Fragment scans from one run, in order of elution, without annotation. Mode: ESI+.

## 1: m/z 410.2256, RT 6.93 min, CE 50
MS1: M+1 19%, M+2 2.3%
```text
84.081 = 100%
94.935 = 48%
299.148 = 87%
322.162 = 71%
329.095 = 60%
353.429 = 53%
```

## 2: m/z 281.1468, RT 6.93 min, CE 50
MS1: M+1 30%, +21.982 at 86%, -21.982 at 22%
```text
51.708 = 98%
54.958 = 92%
81.558 = 87%
170.304 = 100%
180.509 = 84%
```

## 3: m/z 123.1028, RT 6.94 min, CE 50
```text
59.068 = 15%
76.094 = 100%
80.049 = 2%
123.103 = 3%
```

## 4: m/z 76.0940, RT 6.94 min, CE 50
```text
41.765 = 6%
56.736 = 6%
59.068 = 97%
60.067 = 15%
61.467 = 6%
76.094 = 100%
```

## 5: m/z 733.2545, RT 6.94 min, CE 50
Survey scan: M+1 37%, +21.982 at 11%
```text
107.913 = 18%
135.179 = 19%
450.536 = 24%
497.145 = 47%
498.153 = 56%
557.164 = 83%
616.172 = 100%
716.013 = 22%
```

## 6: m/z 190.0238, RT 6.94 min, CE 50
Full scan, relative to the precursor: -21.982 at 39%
```text
46.901 = 97%
47.891 = 84%
53.971 = 95%
64.573 = 100%
97.256 = 99%
```

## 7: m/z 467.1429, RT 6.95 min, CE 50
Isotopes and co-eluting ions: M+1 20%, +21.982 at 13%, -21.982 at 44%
```text
71.959 = 57%
78.924 = 50%
82.099 = 61%
326.175 = 58%
336.045 = 85%
338.067 = 100%
```

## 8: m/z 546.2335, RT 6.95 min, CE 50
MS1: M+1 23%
```text
102.059 = 91%
134.174 = 93%
138.858 = 94%
320.783 = 94%
404.834 = 93%
483.721 = 100%
```

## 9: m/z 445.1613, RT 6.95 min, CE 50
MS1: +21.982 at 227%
```text
50.062 = 100%
61.089 = 93%
65.084 = 98%
94.875 = 98%
```

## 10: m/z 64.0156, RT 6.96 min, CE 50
```text
57.466 = 100%
59.669 = 99%
```

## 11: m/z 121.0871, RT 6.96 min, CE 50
```text
51.938 = 3%
53.058 = 3%
73.992 = 3%
74.078 = 100%
121.087 = 25%
```

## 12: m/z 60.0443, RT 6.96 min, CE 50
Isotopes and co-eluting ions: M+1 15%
```text
42.034 = 2%
42.049 = 1%
43.018 = 34%
60.044 = 100%
```

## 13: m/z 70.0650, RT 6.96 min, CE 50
```text
70.065 = 100%
```

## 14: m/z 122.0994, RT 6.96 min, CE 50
```text
44.074 = 25%
75.091 = 100%
75.974 = 24%
76.094 = 38%
122.097 = 98%
```

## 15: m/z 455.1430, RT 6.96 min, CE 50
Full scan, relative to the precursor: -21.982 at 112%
```text
64.118 = 94%
142.114 = 86%
296.193 = 97%
309.822 = 100%
386.576 = 93%
395.564 = 95%
```

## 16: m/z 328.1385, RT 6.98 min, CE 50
```text
50.262 = 88%
50.637 = 83%
94.580 = 87%
115.649 = 82%
164.286 = 82%
194.569 = 80%
228.437 = 100%
```

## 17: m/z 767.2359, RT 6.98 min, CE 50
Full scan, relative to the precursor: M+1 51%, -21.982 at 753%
```text
137.113 = 61%
149.138 = 61%
225.799 = 61%
485.124 = 65%
515.793 = 69%
516.000 = 59%
521.140 = 100%
607.254 = 73%
624.299 = 71%
```

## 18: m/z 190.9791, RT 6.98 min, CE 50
```text
45.614 = 95%
48.721 = 96%
71.876 = 94%
93.105 = 100%
97.931 = 86%
103.600 = 94%
```

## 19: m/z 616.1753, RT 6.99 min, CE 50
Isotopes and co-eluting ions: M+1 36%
```text
76.942 = 1%
214.890 = 1%
252.748 = 1%
440.217 = 1%
446.095 = 1%
467.096 = 3%
468.105 = 5%
469.111 = 2%
470.120 = 1%
481.114 = 4%
482.118 = 8%
483.123 = 14%
496.134 = 3%
497.142 = 51%
497.236 = 2%
498.150 = 80%
557.050 = 1%
557.163 = 78%
616.176 = 100%
```

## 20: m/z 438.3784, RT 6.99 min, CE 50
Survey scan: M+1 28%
```text
63.655 = 95%
90.438 = 100%
241.474 = 98%
285.107 = 93%
425.320 = 87%
```

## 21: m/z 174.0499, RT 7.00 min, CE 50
```text
58.065 = 56%
87.068 = 6%
114.091 = 100%
127.063 = 8%
```

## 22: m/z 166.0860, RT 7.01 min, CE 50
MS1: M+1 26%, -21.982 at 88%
```text
60.987 = 13%
68.595 = 14%
68.935 = 14%
113.590 = 12%
120.081 = 100%
161.780 = 12%
```

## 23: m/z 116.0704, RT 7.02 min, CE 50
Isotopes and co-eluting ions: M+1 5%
```text
70.065 = 100%
116.070 = 32%
```

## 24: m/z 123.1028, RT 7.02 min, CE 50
```text
56.945 = 3%
59.067 = 17%
74.078 = 5%
76.094 = 100%
80.049 = 15%
123.103 = 4%
```

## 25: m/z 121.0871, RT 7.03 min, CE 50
```text
74.078 = 100%
121.087 = 38%
```

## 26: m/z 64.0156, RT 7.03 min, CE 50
```text
43.283 = 100%
47.624 = 95%
48.614 = 98%
```

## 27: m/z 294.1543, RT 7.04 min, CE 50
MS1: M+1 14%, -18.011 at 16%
```text
59.366 = 80%
72.306 = 94%
78.807 = 88%
115.593 = 100%
281.513 = 90%
```

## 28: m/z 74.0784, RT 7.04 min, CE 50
```text
46.065 = 100%
56.049 = 8%
```

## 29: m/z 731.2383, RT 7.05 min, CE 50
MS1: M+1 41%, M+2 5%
```text
386.065 = 7%
497.141 = 34%
498.150 = 61%
557.163 = 96%
616.175 = 100%
```

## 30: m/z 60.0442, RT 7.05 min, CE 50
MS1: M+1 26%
```text
42.034 = 2%
43.018 = 35%
60.044 = 100%
```

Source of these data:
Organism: Plasmodium falciparum in human red blood cells
Mass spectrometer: Thermo Orbitrap Exploris 240
Time: 12 h
Strain: PfD7-GFP
Treatment: vehicle (DMSO)
Material: red blood cells
Health: infected
Run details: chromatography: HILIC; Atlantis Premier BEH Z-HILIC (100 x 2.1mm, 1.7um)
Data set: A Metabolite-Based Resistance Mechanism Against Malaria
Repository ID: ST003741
